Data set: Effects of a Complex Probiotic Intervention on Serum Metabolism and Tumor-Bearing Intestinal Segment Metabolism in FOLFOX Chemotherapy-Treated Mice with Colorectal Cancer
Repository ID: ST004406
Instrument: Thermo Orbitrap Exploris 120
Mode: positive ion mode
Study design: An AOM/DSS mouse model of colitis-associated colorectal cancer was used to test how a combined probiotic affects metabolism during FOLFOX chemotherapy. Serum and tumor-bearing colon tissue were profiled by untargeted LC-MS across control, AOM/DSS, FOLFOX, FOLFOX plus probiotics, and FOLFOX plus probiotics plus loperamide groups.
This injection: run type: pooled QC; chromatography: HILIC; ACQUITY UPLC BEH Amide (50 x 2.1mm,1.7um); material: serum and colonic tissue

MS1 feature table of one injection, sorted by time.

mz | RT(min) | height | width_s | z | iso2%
108.056 | 1.88 | 7.4e5 | 5 | - | -
199.999 | 1.88 | 5.9e5 | 7 | - | -
226.159 | 1.88 | 5.1e5 | 12 | - | -
795.429 | 1.89 | 2.8e6 | 3 | 1 | -
118.186 | 1.89 | 2.6e6 | 3 | - | -
1057.720 | 1.89 | 2.1e6 | 3 | 1 | -
1061.656 | 1.89 | 1.9e6 | 9 | 1 | -
1085.656 | 1.89 | 1.6e6 | 5 | - | -
118.298 | 1.89 | 1.5e6 | 3 | - | -
592.471 | 1.89 | 1.4e6 | 3 | - | -
771.428 | 1.89 | 1.4e6 | 4 | - | -
745.587 | 1.89 | 1.4e6 | 5 | - | -
989.658 | 1.89 | 1.2e6 | 3 | - | -
1119.731 | 1.89 | 1.1e6 | 3 | 1 | -
120.853 | 1.89 | 9.8e5 | 5 | - | -
1070.640 | 1.89 | 7.1e5 | 4 | - | -
120.964 | 1.89 | 6.8e5 | 3 | - | -
551.313 | 1.89 | 5.7e5 | 3 | - | -
276.199 | 1.89 | 5.7e5 | 3 | - | -
1117.719 | 1.90 | 2.2e6 | 3 | - | -
483.326 | 1.90 | 2.1e6 | 4 | - | -
1105.721 | 1.90 | 1.9e6 | 3 | - | -
274.183 | 1.90 | 1.6e6 | 3 | - | -
1025.654 | 1.90 | 1.5e6 | 3 | 1 | -
574.384 | 1.90 | 1.4e6 | 4 | - | -
1049.658 | 1.90 | 9.9e5 | 5 | 1 | 79
752.463 | 1.90 | 9.0e5 | 5 | - | -
382.259 | 1.90 | 8.2e5 | 3 | - | -
142.086 | 1.90 | 5.6e5 | 3 | - | -
126.186 | 1.90 | 5.3e5 | 3 | - | -
480.308 | 1.91 | 3.2e6 | 3 | - | -
1081.718 | 1.91 | 2.7e6 | 3 | 1 | -
121.301 | 1.91 | 2.4e6 | 3 | - | -
113.301 | 1.91 | 2.3e6 | 3 | - | -
316.248 | 1.91 | 1.6e6 | 3 | - | -
118.634 | 1.92 | 3.4e6 | 3 | - | -
721.582 | 1.92 | 3.0e6 | 4 | - | -
717.552 | 1.92 | 2.9e6 | 4 | 1 | -
116.527 | 1.92 | 2.7e6 | 3 | - | -
1059.733 | 1.92 | 2.1e6 | 3 | 1 | -
566.455 | 1.92 | 2.0e6 | 3 | - | -
564.440 | 1.92 | 1.6e6 | 3 | - | -
590.383 | 1.92 | 1.5e6 | 4 | - | -
582.424 | 1.92 | 1.2e6 | 3 | - | -
116.638 | 1.92 | 6.8e5 | 3 | - | -
133.553 | 1.92 | 6.6e5 | 3 | - | -
116.192 | 1.94 | 3.2e6 | 3 | - | -
506.362 | 1.94 | 2.8e6 | 3 | - | -
705.554 | 1.94 | 2.0e6 | 3 | - | -
1053.686 | 1.94 | 1.9e6 | 4 | 1 | -
100.622 | 1.94 | 1.9e6 | 3 | - | -
131.094 | 1.94 | 1.5e6 | 4 | - | -
118.410 | 1.94 | 1.0e6 | 3 | - | -
314.232 | 1.94 | 1.0e6 | 3 | - | -
136.086 | 1.94 | 7.0e5 | 3 | - | -
130.588 | 1.95 | 8.2e5 | 3 | - | -
116.079 | 1.96 | 2.6e6 | 4 | - | -
115.744 | 1.96 | 2.3e6 | 3 | - | -
115.520 | 1.97 | 3.3e6 | 3 | - | -
113.301 | 1.97 | 2.9e6 | 3 | - | -
113.076 | 1.97 | 2.7e6 | 4 | - | -
113.412 | 1.97 | 1.8e6 | 5 | - | -
115.631 | 1.97 | 1.8e6 | 3 | - | -
504.345 | 1.97 | 1.4e6 | 5 | - | -
532.341 | 1.97 | 8.9e5 | 3 | - | -
124.083 | 1.97 | 7.2e5 | 5 | - | -
1037.657 | 1.98 | 3.0e6 | 4 | - | -
104.107 | 1.98 | 2.6e6 | 5 | - | -
442.352 | 1.98 | 2.5e6 | 5 | 1 | -
130.086 | 1.98 | 1.4e6 | 4 | - | -
578.330 | 1.98 | 8.9e5 | 4 | - | -
130.084 | 1.98 | 8.8e5 | 8 | - | -
124.336 | 1.98 | 8.0e5 | 4 | - | -
1045.625 | 1.99 | 3.5e6 | 2 | - | -
601.516 | 1.99 | 3.3e6 | 3 | - | -
124.086 | 1.99 | 2.3e6 | 5 | - | -
861.547 | 1.99 | 2.2e6 | 3 | - | -
127.031 | 1.99 | 1.6e6 | 3 | - | -
1011.639 | 1.99 | 7.9e5 | 3 | - | -
110.409 | 2.00 | 3.3e6 | 3 | - | -
863.563 | 2.00 | 3.2e6 | 3 | - | -
479.331 | 2.00 | 2.6e6 | 3 | - | -
124.210 | 2.00 | 1.3e6 | 4 | - | -
504.307 | 2.01 | 3.5e6 | 3 | 1 | -
1001.651 | 2.01 | 3.4e6 | 3 | - | -
515.313 | 2.01 | 1.9e6 | 3 | - | -
594.307 | 2.01 | 1.5e6 | 3 | - | -
1029.626 | 2.01 | 1.3e6 | 4 | 1 | -
507.325 | 2.01 | 1.2e6 | 3 | - | -
963.637 | 2.02 | 3.2e6 | 2 | - | -
554.392 | 2.02 | 2.7e6 | 3 | - | -
440.336 | 2.02 | 2.3e6 | 3 | - | -
516.305 | 2.02 | 1.9e6 | 3 | - | -
987.640 | 2.02 | 1.2e6 | 2 | - | -
492.309 | 2.03 | 2.9e6 | 3 | 1 | -
955.578 | 2.03 | 2.4e6 | 2 | - | -
582.319 | 2.03 | 1.6e6 | 3 | - | -
532.281 | 2.03 | 1.5e6 | 3 | - | -
995.606 | 2.03 | 1.4e6 | 3 | - | -
971.609 | 2.03 | 1.1e6 | 2 | 1 | -
813.683 | 2.03 | 9.8e5 | 5 | 1 | -
806.569 | 2.03 | 9.1e5 | 6 | - | -
377.146 | 2.03 | 5.6e5 | 3 | - | -
731.605 | 2.03 | 4.9e5 | 4 | - | -
504.343 | 2.05 | 2.4e6 | 3 | 1 | -
516.249 | 2.05 | 2.2e6 | 3 | - | -
490.291 | 2.05 | 1.7e6 | 3 | 1 | -
138.055 | 2.05 | 1.5e6 | 3 | - | -
574.316 | 2.05 | 1.2e6 | 3 | - | -
562.325 | 2.05 | 1.0e6 | 3 | 1 | -
436.282 | 2.05 | 8.3e5 | 3 | - | -
313.273 | 2.05 | 5.5e5 | 3 | - | -
834.601 | 2.05 | 3.6e5 | 6 | 1 | -
582.294 | 2.05 | 3.0e5 | 3 | - | -
524.423 | 2.05 | 2.4e5 | 3 | - | -
78.175 | 2.05 | 1.3e5 | 4 | - | -
558.319 | 2.06 | 2.6e6 | 3 | 1 | 16
786.600 | 2.06 | 2.0e6 | 7 | 1 | 28
492.249 | 2.06 | 1.9e6 | 3 | - | -
584.371 | 2.06 | 1.7e6 | 3 | 1 | -
540.366 | 2.06 | 1.6e6 | 3 | 1 | -
506.264 | 2.06 | 1.4e6 | 3 | - | -
760.583 | 2.06 | 1.2e6 | 7 | 1 | 13
466.329 | 2.06 | 1.0e6 | 3 | - | -
533.324 | 2.06 | 9.2e5 | 3 | - | -
170.117 | 2.06 | 5.8e5 | 3 | - | -
784.583 | 2.06 | 5.7e5 | 7 | - | -
171.149 | 2.06 | 5.6e5 | 34 | - | -
508.411 | 2.06 | 5.4e5 | 3 | - | -
88.076 | 2.06 | 4.7e5 | 26 | - | -
466.294 | 2.06 | 4.7e5 | 3 | - | -
188.128 | 2.06 | 2.9e5 | 3 | - | -
130.159 | 2.06 | 2.8e5 | 29 | - | -
514.294 | 2.06 | 2.8e5 | 3 | - | -
598.318 | 2.06 | 2.8e5 | 3 | - | -
86.060 | 2.06 | 2.8e5 | 9 | - | -
902.576 | 2.06 | 2.6e5 | 3 | - | -
300.217 | 2.06 | 2.6e5 | 3 | - | -
539.390 | 2.06 | 2.3e5 | 3 | - | -
151.062 | 2.06 | 2.1e5 | 19 | - | -
570.458 | 2.06 | 2.1e5 | 17 | - | -
228.196 | 2.06 | 2.0e5 | 16 | - | -
784.513 | 2.06 | 2.0e5 | 3 | - | -
135.003 | 2.06 | 1.9e5 | 9 | - | -
812.614 | 2.06 | 1.8e5 | 6 | - | -
758.569 | 2.07 | 2.5e6 | 7 | 1 | -
174.103 | 2.07 | 2.5e6 | 3 | - | -
412.306 | 2.07 | 2.4e6 | 3 | 1 | -
291.070 | 2.07 | 2.4e6 | 5 | 1 | -
248.168 | 2.07 | 1.7e6 | 3 | - | -
452.277 | 2.07 | 1.0e6 | 3 | - | -
782.570 | 2.07 | 9.2e5 | 6 | 1 | -
85.076 | 2.07 | 8.5e5 | 16 | - | -
810.601 | 2.07 | 7.1e5 | 7 | - | -
100.039 | 2.07 | 6.6e5 | 9 | - | -
231.141 | 2.07 | 5.9e5 | 3 | - | -
479.229 | 2.07 | 5.7e5 | 4 | 1 | -
514.230 | 2.07 | 4.5e5 | 3 | - | -
807.573 | 2.07 | 4.4e5 | 6 | 1 | -
925.519 | 2.07 | 4.1e5 | 5 | 1 | -
326.196 | 2.07 | 4.1e5 | 3 | - | -
129.066 | 2.07 | 3.6e5 | 34 | - | -
219.076 | 2.07 | 3.4e5 | 7 | - | -
490.327 | 2.07 | 3.1e5 | 3 | - | -
927.534 | 2.07 | 2.8e5 | 3 | - | -
177.066 | 2.07 | 2.6e5 | 27 | - | -
128.071 | 2.07 | 2.3e5 | 34 | - | -
310.201 | 2.07 | 2.2e5 | 3 | - | -
149.071 | 2.07 | 1.6e5 | 32 | - | -
628.500 | 2.07 | 1.4e5 | 9 | - | -
725.557 | 2.07 | 1.3e5 | 4 | - | -
106.040 | 2.07 | 1.2e5 | 8 | - | -
139.123 | 2.07 | 1.2e5 | 32 | - | -
288.217 | 2.08 | 2.5e6 | 3 | 1 | -
358.259 | 2.08 | 1.6e6 | 3 | 1 | -
583.255 | 2.08 | 6.0e5 | 7 | 1 | -
452.313 | 2.08 | 5.5e5 | 3 | - | -
606.318 | 2.08 | 4.6e5 | 3 | - | -
279.159 | 2.08 | 4.5e5 | 36 | - | -
588.366 | 2.08 | 4.1e5 | 3 | - | -
171.092 | 2.08 | 4.1e5 | 15 | - | -
566.323 | 2.08 | 3.9e5 | 5 | - | -
203.081 | 2.08 | 3.5e5 | 8 | - | -
130.065 | 2.08 | 3.3e5 | 18 | - | -
315.134 | 2.08 | 3.3e5 | 3 | - | -
658.287 | 2.08 | 3.2e5 | 4 | - | -
920.586 | 2.08 | 2.9e5 | 2 | - | -
381.253 | 2.08 | 2.8e5 | 5 | - | -
903.567 | 2.08 | 2.2e5 | 3 | - | -
785.515 | 2.08 | 1.7e5 | 4 | - | -
672.409 | 2.08 | 1.3e5 | 5 | - | -
145.076 | 2.08 | 1.2e5 | 33 | - | -
205.086 | 2.08 | 1.2e5 | 32 | - | -
454.329 | 2.09 | 3.5e6 | 3 | 1 | -
440.314 | 2.09 | 1.6e6 | 3 | 1 | -
169.076 | 2.09 | 1.1e6 | 18 | 1 | -
128.082 | 2.09 | 8.5e5 | 29 | - | -
86.096 | 2.09 | 7.1e5 | 16 | - | -
462.335 | 2.09 | 4.8e5 | 3 | - | -
274.274 | 2.09 | 4.7e5 | 34 | - | -
211.039 | 2.09 | 3.7e5 | 6 | - | -
159.076 | 2.09 | 2.8e5 | 8 | - | -
196.080 | 2.09 | 2.2e5 | 3 | - | -
101.071 | 2.09 | 2.1e5 | 32 | - | -
476.310 | 2.09 | 1.9e5 | 5 | - | -
410.290 | 2.09 | 1.9e5 | 5 | - | -
172.087 | 2.09 | 1.8e5 | 27 | - | -
366.337 | 2.09 | 1.5e5 | 7 | - | -
170.012 | 2.09 | 1.3e5 | 5 | - | -
179.118 | 2.09 | 1.1e5 | 32 | - | -
230.248 | 2.09 | 1.0e5 | 18 | - | -
230.121 | 2.09 | 9.6e4 | 5 | - | -
168.066 | 2.09 | 8.3e4 | 21 | - | -
141.066 | 2.09 | 8.2e4 | 30 | - | -
524.330 | 2.09 | 7.6e4 | 4 | - | -
388.306 | 2.10 | 3.1e6 | 3 | 1 | -
240.102 | 2.10 | 2.6e6 | 4 | 1 | -
118.032 | 2.10 | 1.2e6 | 15 | - | -
297.144 | 2.10 | 9.0e5 | 2 | - | -
114.066 | 2.10 | 6.2e5 | 34 | - | -
552.403 | 2.10 | 3.9e5 | 3 | - | -
81.045 | 2.10 | 3.1e5 | 33 | - | -
169.061 | 2.10 | 2.6e5 | 32 | - | -
99.055 | 2.10 | 2.4e5 | 32 | - | -
111.092 | 2.10 | 1.7e5 | 34 | - | -
115.050 | 2.10 | 1.2e5 | 20 | - | -
107.967 | 2.10 | 8.8e4 | 32 | - | -
187.071 | 2.10 | 6.3e4 | 29 | - | -
125.071 | 2.11 | 1.0e6 | 31 | 1 | -
534.319 | 2.11 | 8.2e5 | 4 | - | -
332.218 | 2.11 | 7.5e5 | 3 | - | -
582.318 | 2.11 | 7.1e5 | 3 | - | -
598.290 | 2.11 | 4.6e5 | 3 | - | -
248.132 | 2.11 | 3.8e5 | 6 | - | -
149.023 | 2.11 | 3.5e5 | 75 | - | -
84.044 | 2.11 | 2.7e5 | 32 | - | -
135.092 | 2.11 | 1.9e5 | 13 | - | -
162.066 | 2.11 | 1.8e5 | 13 | - | -
129.102 | 2.11 | 1.8e5 | 15 | - | -
102.055 | 2.11 | 1.5e5 | 30 | - | -
370.174 | 2.11 | 1.4e5 | 3 | - | -
716.436 | 2.11 | 1.4e5 | 8 | 2 | -
694.422 | 2.11 | 1.4e5 | 7 | 2 | -
137.107 | 2.11 | 1.3e5 | 31 | - | -
132.077 | 2.11 | 1.3e5 | 18 | - | -
212.092 | 2.11 | 1.2e5 | 3 | - | -
352.151 | 2.11 | 1.2e5 | 5 | - | -
391.284 | 2.11 | 8.9e4 | 45 | - | -
72.044 | 2.11 | 7.3e4 | 12 | - | -
438.379 | 2.11 | 6.9e4 | 39 | - | -
145.097 | 2.11 | 6.6e4 | 15 | - | -
384.275 | 2.12 | 2.9e6 | 3 | 1 | -
279.134 | 2.12 | 1.1e6 | 3 | - | -
319.126 | 2.12 | 8.9e5 | 3 | - | -
286.201 | 2.12 | 5.6e5 | 5 | 1 | -
335.100 | 2.12 | 4.7e5 | 4 | - | -
122.071 | 2.12 | 4.5e5 | 23 | - | -
439.364 | 2.12 | 3.6e5 | 3 | - | -
496.302 | 2.12 | 7.7e4 | 5 | - | -
133.079 | 2.12 | 7.7e4 | 45 | - | -
137.071 | 2.12 | 6.9e4 | 30 | - | -
111.066 | 2.12 | 6.4e4 | 28 | - | -
233.092 | 2.12 | 5.9e4 | 13 | - | -
562.350 | 2.13 | 1.5e6 | 3 | 1 | 8
524.277 | 2.13 | 8.1e5 | 3 | 1 | -
536.371 | 2.13 | 2.6e5 | 3 | - | -
542.288 | 2.13 | 2.3e5 | 3 | - | -
180.066 | 2.13 | 1.8e5 | 3 | - | -
276.090 | 2.13 | 1.7e5 | 5 | - | -
296.064 | 2.13 | 1.6e5 | 3 | - | -
280.090 | 2.13 | 1.2e5 | 3 | - | -
206.118 | 2.13 | 1.2e5 | 5 | - | -
554.382 | 2.13 | 1.0e5 | 3 | - | -
205.097 | 2.13 | 9.6e4 | 3 | - | -
549.319 | 2.13 | 7.8e4 | 3 | - | -
512.371 | 2.15 | 9.8e5 | 3 | - | -
258.108 | 2.15 | 5.1e5 | 3 | - | -
578.322 | 2.15 | 3.8e5 | 3 | - | -
273.181 | 2.15 | 3.7e5 | 3 | - | -
126.066 | 2.15 | 3.7e5 | 5 | - | -
550.314 | 2.15 | 3.3e5 | 3 | - | -
158.129 | 2.15 | 2.7e5 | 33 | - | -
510.320 | 2.15 | 2.6e5 | 4 | - | -
316.309 | 2.15 | 2.5e5 | 3 | - | -
150.055 | 2.15 | 7.3e4 | 28 | - | -
500.277 | 2.16 | 8.6e5 | 4 | 1 | -
143.082 | 2.16 | 2.6e5 | 32 | - | -
186.113 | 2.16 | 2.5e5 | 6 | - | -
382.259 | 2.16 | 2.4e5 | 4 | - | -
344.243 | 2.16 | 1.2e5 | 3 | - | -
738.449 | 2.16 | 8.4e4 | 11 | 2 | -
532.337 | 2.16 | 7.9e4 | 3 | - | -
275.277 | 2.16 | 7.2e4 | 30 | - | -
202.107 | 2.16 | 5.9e4 | 28 | - | -
536.335 | 2.17 | 2.0e6 | 3 | 1 | -
150.064 | 2.17 | 5.8e5 | 27 | - | -
273.048 | 2.17 | 5.1e5 | 4 | - | -
526.350 | 2.17 | 2.8e5 | 2 | - | -
257.074 | 2.17 | 2.6e5 | 4 | - | -
274.201 | 2.17 | 2.5e5 | 4 | - | -
508.340 | 2.17 | 2.5e5 | 4 | - | -
112.059 | 2.17 | 2.3e5 | 13 | - | -
600.331 | 2.17 | 1.9e5 | 4 | 1 | -
216.113 | 2.17 | 1.4e5 | 4 | - | -
199.087 | 2.17 | 1.3e5 | 4 | - | -
574.291 | 2.17 | 1.0e5 | 3 | - | -
360.275 | 2.18 | 1.8e6 | 3 | 1 | -
160.133 | 2.18 | 1.7e6 | 4 | 1 | -
333.171 | 2.18 | 3.7e5 | 4 | 1 | -
316.145 | 2.18 | 3.3e5 | 4 | 1 | -
166.038 | 2.18 | 1.8e5 | 28 | - | -
189.114 | 2.18 | 1.8e5 | 6 | - | -
284.186 | 2.18 | 8.3e4 | 3 | - | -
358.259 | 2.19 | 1.4e6 | 3 | 1 | -
426.322 | 2.19 | 1.1e6 | 4 | 1 | -
609.364 | 2.19 | 4.4e5 | 2 | - | -
149.019 | 2.19 | 3.4e5 | 3 | - | -
373.274 | 2.19 | 2.4e5 | 4 | - | -
355.263 | 2.19 | 2.3e5 | 4 | - | -
203.022 | 2.19 | 1.8e5 | 3 | - | -
534.318 | 2.21 | 8.8e5 | 3 | 1 | -
538.351 | 2.21 | 6.8e5 | 3 | 1 | -
99.092 | 2.21 | 2.9e5 | 12 | - | -
272.128 | 2.21 | 2.3e5 | 4 | - | -
550.291 | 2.21 | 2.3e5 | 4 | 1 | -
224.074 | 2.21 | 8.4e4 | 3 | - | -
265.117 | 2.21 | 7.2e4 | 6 | - | -
259.116 | 2.21 | 6.0e4 | 3 | - | -
146.093 | 2.21 | 5.9e4 | 15 | - | -
498.319 | 2.22 | 7.8e5 | 3 | - | -
237.149 | 2.22 | 9.0e4 | 4 | - | -
101.107 | 2.22 | 7.6e4 | 12 | - | -
113.107 | 2.22 | 6.5e4 | 26 | - | -
782.475 | 2.22 | 6.5e4 | 10 | - | -
185.071 | 2.23 | 4.6e5 | 5 | - | -
576.330 | 2.23 | 4.4e5 | 4 | 1 | -
202.098 | 2.23 | 4.0e5 | 5 | - | -
376.143 | 2.23 | 2.6e5 | 5 | 1 | -
139.048 | 2.23 | 2.1e5 | 19 | - | -
109.059 | 2.23 | 1.4e5 | 31 | - | -
134.118 | 2.23 | 1.4e5 | 7 | - | -
204.077 | 2.23 | 8.4e4 | 30 | - | -
458.348 | 2.23 | 7.8e4 | 4 | - | -
760.463 | 2.23 | 7.1e4 | 12 | - | -
398.124 | 2.23 | 5.9e4 | 3 | - | -
146.027 | 2.24 | 1.2e6 | 5 | 1 | 4
205.097 | 2.24 | 3.7e5 | 4 | - | -
180.102 | 2.24 | 3.3e5 | 5 | - | -
578.346 | 2.24 | 1.9e5 | 3 | - | -
340.137 | 2.24 | 9.3e4 | 3 | - | -
174.079 | 2.24 | 8.6e4 | 20 | - | -
198.113 | 2.24 | 6.0e4 | 7 | - | -
330.228 | 2.25 | 7.7e5 | 4 | 1 | -
255.080 | 2.25 | 1.8e5 | 4 | - | -
318.210 | 2.25 | 1.4e5 | 3 | - | -
195.113 | 2.25 | 7.6e4 | 6 | - | -
108.056 | 2.27 | 2.4e6 | 21 | - | -
130.098 | 2.27 | 9.2e5 | 13 | 1 | -
131.082 | 2.27 | 6.7e5 | 28 | 1 | -
70.029 | 2.27 | 5.0e5 | 29 | - | -
538.387 | 2.27 | 2.2e5 | 3 | - | -
114.128 | 2.27 | 1.2e5 | 4 | - | -
272.186 | 2.27 | 1.2e5 | 6 | - | -
367.026 | 2.27 | 8.0e4 | 3 | - | -
557.012 | 2.27 | 6.1e4 | 9 | - | -
213.123 | 2.27 | 6.1e4 | 7 | - | -
282.049 | 2.28 | 2.7e6 | 4 | 1 | 6
266.075 | 2.28 | 2.6e6 | 4 | 1 | -
194.037 | 2.28 | 1.3e6 | 3 | - | -
220.137 | 2.28 | 9.6e5 | 3 | - | -
509.160 | 2.28 | 6.0e5 | 3 | - | -
211.063 | 2.28 | 5.0e5 | 3 | - | -
97.040 | 2.28 | 4.4e5 | 23 | - | -
196.034 | 2.28 | 4.2e5 | 3 | - | -
552.330 | 2.28 | 3.8e5 | 4 | 1 | -
203.110 | 2.28 | 3.0e5 | 3 | - | -
267.059 | 2.28 | 2.7e5 | 4 | - | -
172.097 | 2.28 | 1.7e5 | 4 | - | -
213.060 | 2.28 | 1.5e5 | 3 | - | -
525.134 | 2.28 | 1.3e5 | 3 | - | -
357.153 | 2.28 | 1.1e5 | 4 | - | -
283.033 | 2.28 | 8.2e4 | 4 | - | -
361.118 | 2.28 | 7.2e4 | 3 | - | -
527.661 | 2.28 | 7.0e4 | 4 | 3 | -
351.052 | 2.28 | 6.5e4 | 3 | - | -
245.077 | 2.28 | 5.8e4 | 3 | - | -
542.671 | 2.28 | 5.7e4 | 4 | - | -
402.285 | 2.29 | 1.0e6 | 3 | 1 | -
400.269 | 2.29 | 4.9e5 | 3 | 1 | -
474.225 | 2.29 | 4.5e5 | 3 | - | -
152.071 | 2.29 | 2.1e5 | 23 | - | -
206.118 | 2.29 | 1.2e5 | 4 | - | -
181.109 | 2.29 | 1.1e5 | 30 | - | -
274.144 | 2.29 | 9.3e4 | 3 | - | -
332.243 | 2.30 | 2.3e6 | 3 | 1 | -
144.066 | 2.30 | 9.2e5 | 8 | 1 | -
102.066 | 2.30 | 2.4e5 | 15 | - | -
510.356 | 2.30 | 2.2e5 | 3 | - | -
150.077 | 2.30 | 1.7e5 | 4 | - | -
328.212 | 2.30 | 1.2e5 | 4 | - | -
